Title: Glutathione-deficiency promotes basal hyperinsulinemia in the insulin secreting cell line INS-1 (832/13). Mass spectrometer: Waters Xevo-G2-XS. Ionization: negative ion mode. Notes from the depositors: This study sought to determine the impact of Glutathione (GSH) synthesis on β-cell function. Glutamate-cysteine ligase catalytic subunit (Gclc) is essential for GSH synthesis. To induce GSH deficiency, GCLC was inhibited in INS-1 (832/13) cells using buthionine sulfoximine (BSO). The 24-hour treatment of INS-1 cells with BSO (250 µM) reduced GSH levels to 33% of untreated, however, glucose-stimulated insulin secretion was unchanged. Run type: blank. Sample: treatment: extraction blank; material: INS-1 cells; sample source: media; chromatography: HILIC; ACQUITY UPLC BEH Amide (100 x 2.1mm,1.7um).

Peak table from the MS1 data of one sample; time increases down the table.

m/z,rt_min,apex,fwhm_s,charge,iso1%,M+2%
587.084,4.93,2.0e4,2,-,-,-
669.086,4.93,1.8e4,3,-,-,-
671.066,4.93,1.2e4,2,-,-,-
655.071,4.93,5.3e3,2,-,-,-
737.075,4.93,5.2e3,1,-,-,-
573.068,4.93,4.2e3,1,-,-,-
729.382,4.94,2.3e4,1,-,-,-
669.095,4.94,1.9e4,2,-,-,-
811.406,4.94,1.3e4,2,-,-,-
751.092,4.94,1.2e4,2,-,-,-
589.067,4.94,4.4e3,2,-,-,-
396.970,4.94,5.0e3,3,-,-,-
444.081,4.94,4.2e3,3,-,-,-
1008.973,4.95,1.2e4,3,1,33,32
628.963,4.95,1.1e4,9,-,-,-
643.981,4.95,7.4e3,9,-,-,-
926.974,4.95,6.8e3,5,-,-,-
413.000,4.95,5.4e3,14,-,-,-
510.023,4.95,5.2e3,10,-,-,-
608.091,4.95,4.0e3,5,-,-,-
690.092,4.95,3.8e3,3,-,-,-
560.977,4.95,2.1e4,10,1,14,-
741.004,4.95,1.1e4,6,-,-,-
210.006,4.95,1.1e4,15,-,-,-
1076.965,4.95,1.1e4,9,1,28,-
577.001,4.95,9.1e3,10,-,-,-
263.010,4.95,7.8e3,3,-,-,-
1144.944,4.95,3.9e3,3,-,-,-
1090.974,4.96,1.9e4,11,1,31,17
194.988,4.96,1.2e4,13,-,-,-
1158.965,4.96,1.1e4,9,1,36,-
1106.973,4.96,7.3e3,9,-,-,-
778.955,4.96,6.9e3,3,-,-,-
674.000,4.96,6.5e3,5,-,-,-
726.988,4.96,5.8e3,10,-,-,-
546.960,4.96,4.1e3,7,-,-,-
1072.971,4.96,4.0e3,3,-,-,-
1038.984,4.96,3.6e4,14,-,-,-
874.974,4.96,3.3e4,10,1,22,-
1120.986,4.96,2.9e4,20,1,28,-
792.971,4.96,2.9e4,9,1,17,9
710.968,4.96,2.1e4,8,1,21,-
807.990,4.96,2.0e4,15,-,-,-
441.998,4.96,1.3e4,11,-,-,-
442.128,4.96,8.8e3,4,-,-,-
942.970,4.96,8.3e3,9,-,-,-
957.981,4.96,8.1e3,15,-,-,-
292.140,4.96,7.8e3,4,-,-,-
362.978,4.96,6.7e3,16,-,-,-
688.138,4.96,6.3e3,4,-,-,-
696.953,4.96,6.0e3,3,-,-,-
1037.982,4.96,4.2e3,3,-,-,-
824.004,4.96,4.1e3,11,-,-,-
1174.977,4.96,3.6e3,9,-,-,-
374.143,4.97,4.5e4,4,1,15,-
456.143,4.97,2.9e4,4,1,19,-
620.149,4.97,2.0e4,4,1,28,-
702.153,4.97,1.8e4,4,1,26,-
560.129,4.97,1.4e4,4,1,27,-
1055.000,4.97,1.2e4,3,1,26,-
866.162,4.97,1.1e4,4,1,31,-
659.004,4.97,1.0e4,12,-,-,-
360.126,4.97,8.6e3,4,-,-,-
860.965,4.97,7.6e3,10,-,-,-
606.130,4.97,7.5e3,3,-,-,-
770.138,4.97,6.7e3,3,-,-,-
524.131,4.97,6.6e3,3,-,-,-
522.093,4.97,5.7e3,3,-,-,-
281.110,4.97,5.4e3,4,-,-,-
1188.983,4.97,5.4e3,3,-,-,-
673.991,4.97,5.1e3,3,-,-,-
785.161,4.97,4.5e3,4,-,-,-
172.096,4.97,4.5e3,4,-,-,-
526.083,4.97,4.0e3,4,-,-,-
772.096,4.97,4.0e3,5,-,-,-
604.092,4.97,3.7e3,3,-,-,-
59.014,4.97,2.2e4,22,-,-,-
642.133,4.97,1.7e4,4,1,23,-
888.144,4.97,8.3e3,2,-,-,-
478.127,4.97,8.3e3,4,-,-,-
128.003,4.97,6.6e3,24,-,-,-
280.976,4.97,5.6e3,12,-,-,-
440.089,4.97,5.4e3,4,-,-,-
358.082,4.97,4.9e3,3,-,-,-
934.147,4.97,4.3e3,3,-,-,-
970.151,4.97,4.3e3,2,-,-,-
428.017,4.97,3.9e3,7,-,-,-
889.994,4.98,2.6e4,7,-,-,-
538.146,4.98,2.2e4,4,1,21,-
1098.033,4.98,1.5e4,3,-,-,-
1001.011,4.98,1.5e4,3,-,-,-
724.139,4.98,1.1e4,4,1,31,-
223.292,4.98,9.4e3,3,-,-,-
948.172,4.98,7.8e3,4,-,-,-
396.122,4.98,5.6e3,4,-,-,-
628.120,4.98,4.3e3,3,-,-,-
772.992,4.98,1.3e4,14,-,-,-
784.162,4.98,1.2e4,4,-,-,-
575.994,4.98,1.0e4,11,-,-,-
806.141,4.98,8.9e3,4,1,37,-
1004.981,4.98,8.9e3,4,1,34,-
526.985,4.98,7.4e3,21,-,-,-
606.137,4.98,6.8e3,2,-,-,-
1188.972,4.98,5.9e3,6,-,-,-
838.005,4.98,5.7e3,3,-,-,-
1160.996,4.98,4.9e3,5,-,-,-
793.971,4.98,4.9e3,3,-,-,-
1030.174,4.98,4.6e3,3,-,-,-
592.031,4.98,4.3e3,2,-,-,-
852.146,4.98,4.2e3,4,-,-,-
758.980,4.98,4.0e3,11,-,-,-
1020.997,4.98,4.0e3,3,-,-,-
895.999,4.98,3.9e3,6,-,-,-
1151.028,4.99,2.2e4,3,-,-,-
444.981,4.99,6.9e3,16,-,-,-
1002.001,4.99,5.7e3,5,-,-,-
347.014,4.99,4.0e3,3,-,-,-
455.228,4.99,3.8e4,11,-,-,-
1166.009,4.99,6.1e3,5,1,50,-
187.072,4.99,5.6e3,2,-,-,-
277.994,4.99,5.2e3,4,-,-,-
1168.990,5.00,1.1e4,20,-,-,-
1039.988,5.00,8.0e3,18,-,-,-
757.029,5.00,4.9e3,4,-,-,-
696.958,5.00,4.4e3,6,-,-,-
1037.998,5.00,4.1e3,2,-,-,-
801.060,5.00,3.8e3,3,-,-,-
854.996,5.01,1.4e4,4,-,-,-
1170.987,5.01,4.3e3,5,-,-,-
1142.003,5.01,3.8e3,7,-,-,-
225.025,5.01,1.7e4,10,-,-,-
1008.968,5.01,1.0e4,8,-,-,-
944.016,5.01,7.0e3,4,-,-,-
619.135,5.01,7.0e3,2,-,-,-
958.978,5.01,6.3e3,10,-,-,-
1003.017,5.01,3.7e3,3,-,-,-
470.433,5.02,3.0e4,16,-,-,-
388.391,5.02,2.5e4,13,-,-,-
306.199,5.02,1.8e4,18,-,-,-
293.011,5.02,1.1e4,20,-,-,-
740.996,5.02,1.0e4,8,-,-,-
223.286,5.02,1.0e4,2,-,-,-
935.026,5.02,8.2e3,6,-,-,-
1190.996,5.02,4.4e3,4,-,-,-
1021.013,5.02,3.7e3,3,-,-,-
1137.007,5.03,1.2e4,18,-,-,-
1099.029,5.03,7.4e3,6,-,-,-
862.011,5.03,7.2e3,5,-,-,-
922.982,5.03,6.8e3,16,-,-,-
1087.982,5.03,4.2e3,10,-,-,-
1078.991,5.03,4.0e3,6,-,-,-
1121.997,5.03,7.9e3,8,-,-,-
1099.020,5.03,6.3e3,2,-,-,-
1108.977,5.03,4.4e3,4,-,-,-
692.996,5.03,3.7e3,8,-,-,-
1152.020,5.04,7.8e3,5,-,-,-
540.020,5.04,5.4e3,15,-,-,-
478.972,5.04,4.1e3,11,-,-,-
988.026,5.04,6.0e3,3,-,-,-
1190.978,5.04,5.2e3,3,-,-,-
1003.032,5.04,3.8e3,2,-,-,-
1103.004,5.05,4.4e3,4,-,-,-
1123.992,5.05,4.3e3,9,-,-,-
1041.990,5.05,3.7e3,6,-,-,-
837.995,5.05,5.8e3,12,-,-,-
1090.986,5.06,1.2e4,3,-,-,-
1185.003,5.06,4.8e3,7,-,-,-
1173.972,5.06,4.7e3,3,-,-,-
616.018,5.07,4.6e4,3,1,13,-
754.994,5.07,3.7e4,9,1,19,-
783.311,5.07,3.4e4,14,-,-,-
836.999,5.07,3.3e4,9,1,21,-
1136.005,5.07,3.1e4,19,-,-,-
919.001,5.07,2.9e4,9,-,-,-
1001.005,5.07,2.5e4,11,1,33,-
780.027,5.07,2.5e4,6,1,21,-
1083.013,5.07,2.3e4,10,1,41,23
619.472,5.07,2.2e4,9,-,-,-
862.026,5.07,1.8e4,5,-,-,-
701.505,5.07,1.7e4,8,-,-,-
1165.012,5.07,1.7e4,14,-,-,-
865.332,5.07,1.4e4,14,-,-,-
537.439,5.07,1.2e4,8,-,-,-
947.347,5.07,9.8e3,14,-,-,-
675.019,5.07,9.0e3,18,-,-,-
853.016,5.07,8.5e3,18,-,-,-
359.996,5.07,7.4e3,9,-,-,-
519.997,5.07,6.4e3,3,-,-,-
1027.024,5.07,5.0e3,5,-,-,-
906.014,5.07,4.5e3,13,-,-,-
1178.005,5.07,3.7e3,4,-,-,-
534.015,5.08,4.1e4,3,-,-,-
698.023,5.08,4.0e4,4,-,-,-
452.011,5.08,3.1e4,4,-,-,-
370.010,5.08,3.1e4,3,-,-,-
288.007,5.08,2.1e4,4,-,-,-
206.003,5.08,8.9e3,4,-,-,-
124.000,5.08,7.5e3,5,-,-,-
757.025,5.08,5.8e3,13,-,-,-
347.011,5.08,5.3e3,11,-,-,-
1153.028,5.08,3.8e3,7,-,-,-
780.013,5.08,1.5e4,7,1,35,-
1108.022,5.08,1.1e4,13,-,-,-
263.010,5.09,5.3e3,2,-,-,-
277.994,5.09,3.7e3,2,-,-,-
552.461,5.09,3.4e4,15,-,-,-
472.034,5.09,1.8e4,18,-,-,-
470.538,5.09,1.5e4,6,-,-,-
390.032,5.09,1.1e4,19,-,-,-
1021.000,5.09,4.2e3,7,-,-,-
1161.007,5.09,3.7e3,4,-,-,-
965.064,5.10,4.8e3,6,-,-,-
429.013,5.10,4.0e3,9,-,-,-
1041.980,5.10,3.9e3,3,-,-,-
457.017,5.11,2.4e4,20,-,-,-
225.021,5.11,1.7e4,7,-,-,-
1121.988,5.11,5.3e3,5,-,-,-
1171.011,5.11,5.2e3,14,-,-,-
217.109,5.11,4.7e3,2,-,-,-
949.039,5.12,4.5e4,16,-,-,-
852.018,5.12,2.5e4,18,-,-,-
281.106,5.12,1.6e4,4,-,-,-
442.003,5.12,9.4e3,6,-,-,-
1084.020,5.12,6.8e3,2,-,-,-
1029.366,5.12,4.5e3,9,-,-,-
1167.020,5.12,4.3e3,3,-,-,-
1166.561,5.12,4.0e3,3,-,-,-
592.019,5.12,3.9e3,2,-,-,-
771.021,5.13,7.8e3,5,-,-,-
1026.035,5.13,7.7e3,1,-,-,-
839.027,5.13,5.5e3,8,-,-,-
1083.006,5.13,1.0e4,4,-,-,-
263.013,5.13,6.0e3,3,-,-,-
801.049,5.13,4.9e3,10,-,-,-
511.016,5.14,7.7e3,19,-,-,-
1151.021,5.14,2.8e4,15,-,-,-
879.187,5.14,1.8e4,13,-,-,-
1026.018,5.14,8.4e3,6,-,-,-
1196.049,5.14,6.4e3,16,-,-,-
308.030,5.14,5.4e3,18,-,-,-
637.043,5.14,4.9e3,17,-,-,-
867.034,5.15,4.3e4,17,-,-,-
771.008,5.15,6.9e3,4,-,-,-
1024.984,5.15,3.9e3,2,-,-,-
879.588,5.15,4.4e4,12,-,-,-
882.055,5.15,2.5e4,15,-,-,-
961.617,5.15,2.2e4,11,-,-,-
797.692,5.15,1.9e4,8,-,-,-
552.276,5.15,1.5e4,15,-,-,-
50.001,5.15,1.0e4,3,-,-,-
1083.013,5.15,9.9e3,7,-,-,-
63.751,5.15,8.6e3,4,-,-,-
786.034,5.15,8.4e3,18,-,-,-
961.200,5.15,8.0e3,12,-,-,-
719.044,5.15,7.0e3,10,-,-,-
1043.205,5.15,4.5e3,8,-,-,-
976.118,5.15,3.7e3,2,-,-,-
634.623,5.16,3.6e4,14,-,-,-
552.701,5.16,3.1e4,15,-,-,-
634.503,5.16,2.4e4,13,-,-,-
716.313,5.16,5.2e3,14,-,-,-
246.977,5.16,4.6e3,4,-,-,-
1106.984,5.16,3.9e3,3,-,-,-
797.180,5.16,3.3e4,14,-,-,-
1185.010,5.16,5.9e3,8,-,-,-
944.027,5.17,8.5e3,5,-,-,-
1102.020,5.17,7.0e3,3,1,63,-
801.051,5.17,5.9e3,6,-,-,-
921.034,5.17,5.6e3,5,-,-,-
1041.990,5.17,4.8e3,3,-,-,-
1190.980,5.17,4.5e3,5,-,-,-
1125.397,5.17,4.0e4,8,-,-,-
112.984,5.17,9.4e3,15,-,-,-
1043.642,5.17,8.2e3,8,-,-,-
526.977,5.17,6.3e3,4,-,-,-
1195.049,5.18,3.1e4,15,-,-,-
554.038,5.18,3.0e4,17,-,-,-
1152.031,5.18,7.9e3,12,1,37,-
1114.050,5.18,7.7e3,5,-,-,-
1070.019,5.18,7.0e3,19,1,46,-
1129.061,5.18,5.2e3,13,-,-,-
944.027,5.18,8.5e3,5,-,-,-
862.019,5.18,7.8e3,5,-,-,-
1017.020,5.18,6.2e3,5,-,-,-
883.055,5.18,5.8e3,13,-,-,-
1085.037,5.18,5.0e3,6,-,-,-
1032.045,5.19,7.8e3,17,-,-,-
392.098,5.19,1.1e4,6,-,-,-
868.038,5.19,8.5e3,17,-,-,-
950.039,5.19,8.4e3,16,-,-,-
638.107,5.19,7.1e3,4,-,-,-
210.010,5.19,6.6e3,1,-,-,-
1129.076,5.19,4.6e3,6,-,-,-
1003.028,5.19,4.3e3,8,-,-,-
702.282,5.19,4.2e3,3,-,-,-
742.094,5.19,3.9e3,2,-,-,-
942.972,5.19,3.8e3,2,-,-,-
50.128,5.20,1.1e4,3,-,-,-
593.020,5.20,8.0e3,16,-,-,-
660.091,5.20,5.2e3,3,-,-,-
556.102,5.20,3.8e3,4,-,-,-
50.006,5.20,1.2e4,2,-,-,-
1019.995,5.20,7.4e3,4,-,-,-
474.101,5.20,6.2e3,5,-,-,-
720.113,5.20,6.1e3,3,-,-,-
839.028,5.20,4.9e3,2,-,-,-
429.017,5.20,4.1e3,6,-,-,-
578.087,5.20,3.7e3,2,-,-,-
1128.063,5.21,1.8e4,7,-,-,-
1165.017,5.21,8.7e3,2,-,-,-
246.984,5.21,5.1e3,3,-,-,-
525.003,5.21,4.0e3,7,-,-,-
771.015,5.21,6.0e3,3,-,-,-
359.993,5.21,4.4e3,2,-,-,-
1178.030,5.21,4.3e3,10,-,-,-
918.995,5.22,1.2e4,4,1,52,-
441.995,5.22,7.4e3,2,-,-,-
1002.001,5.22,6.2e3,7,-,-,-
1191.002,5.22,5.4e3,6,-,-,-
1169.993,5.22,4.3e3,9,-,-,-
975.131,5.22,4.0e3,3,-,-,-
1060.003,5.22,3.9e3,3,-,-,-
1101.004,5.23,2.8e4,18,1,30,-
1183.007,5.23,2.8e4,18,1,33,-
1019.000,5.23,2.4e4,18,1,30,-
936.997,5.23,1.9e4,19,-,-,-
225.025,5.23,1.5e4,3,-,-,-
1040.983,5.23,1.1e4,19,1,28,-
608.984,5.23,1.1e4,20,-,-,-
1190.014,5.23,6.7e3,3,-,-,-
1142.008,5.23,4.3e3,9,-,-,-
388.391,5.23,2.1e4,3,-,-,-
854.995,5.23,1.6e4,14,1,27,-
1122.984,5.23,1.4e4,18,1,35,-
1004.987,5.23,8.1e3,15,1,38,-
811.112,5.23,8.1e3,6,-,-,-
958.976,5.23,7.2e3,9,-,-,-
504.995,5.23,3.8e3,5,-,-,-
1054.003,5.24,3.2e4,20,1,40,-
772.992,5.24,1.4e4,4,1,22,-
1086.987,5.24,1.1e4,19,1,39,-
922.978,5.24,6.5e3,3,-,-,-
1121.986,5.24,6.4e3,3,-,-,-
977.997,5.24,4.4e3,2,-,-,-
772.100,5.24,3.8e3,4,-,-,-
608.092,5.24,3.7e3,2,-,-,-
373.205,5.24,2.4e4,5,-,-,-
729.109,5.24,8.1e3,7,-,-,-
210.006,5.24,7.2e3,6,-,-,-
1106.974,5.24,7.0e3,4,-,-,-
441.999,5.24,6.6e3,5,-,-,-
840.977,5.24,5.2e3,20,-,-,-
1170.981,5.24,5.0e3,3,-,-,-
607.005,5.24,4.7e3,4,-,-,-
758.974,5.24,4.4e3,5,-,-,-
1072.970,5.24,3.7e3,4,-,-,-
903.313,5.24,3.7e3,2,-,-,-
874.976,5.25,3.6e4,4,1,20,14
956.978,5.25,3.5e4,3,1,21,-
690.989,5.25,1.2e4,20,-,-,-
291.178,5.25,9.6e3,4,-,-,-
1078.985,5.25,8.1e3,2,-,-,-
1037.989,5.25,7.3e3,3,-,-,-
1160.985,5.25,6.9e3,3,-,-,-
779.990,5.25,6.9e3,3,-,-,-
444.982,5.25,5.9e3,4,-,-,-
1119.993,5.25,5.7e3,2,-,-,-
362.978,5.25,5.5e3,4,-,-,-
1188.979,5.25,5.2e3,5,-,-,-
411.991,5.25,4.5e3,7,-,-,-
874.485,5.25,4.5e3,3,-,-,-
1047.977,5.25,4.3e3,2,-,-,-
1038.487,5.25,4.0e3,2,-,-,-
924.974,5.25,4.0e3,2,-,-,-
526.086,5.25,4.0e3,4,-,-,-
821.294,5.25,3.9e3,2,-,-,-
676.968,5.25,3.6e3,4,-,-,-
591.020,5.25,3.8e4,4,1,13,-
792.972,5.25,3.2e4,4,1,17,10
832.981,5.25,1.5e4,3,1,20,-
873.982,5.25,1.2e4,3,-,-,-
996.984,5.25,1.0e4,3,-,-,-
914.988,5.25,1.0e4,2,-,-,-
948.984,5.25,9.8e3,2,-,-,-
1024.983,5.25,9.5e3,4,-,-,-
955.985,5.25,8.6e3,3,-,-,-
510.020,5.25,7.1e3,4,-,-,-
1071.982,5.25,7.1e3,3,1,54,-
982.970,5.25,6.3e3,3,-,-,-
792.484,5.25,5.7e3,3,-,-,-
1049.960,5.25,5.6e3,2,-,-,-
1153.993,5.25,5.3e3,2,-,-,-
813.992,5.25,5.2e3,3,-,-,-
896.000,5.25,5.1e3,3,-,-,-
1064.971,5.25,4.8e3,2,-,-,-
915.481,5.25,4.7e3,2,-,-,-
956.494,5.25,4.7e3,2,-,-,-
1031.489,5.25,4.6e3,2,-,-,-
908.477,5.25,4.4e3,2,2,74,-
990.480,5.25,4.2e3,2,2,91,-
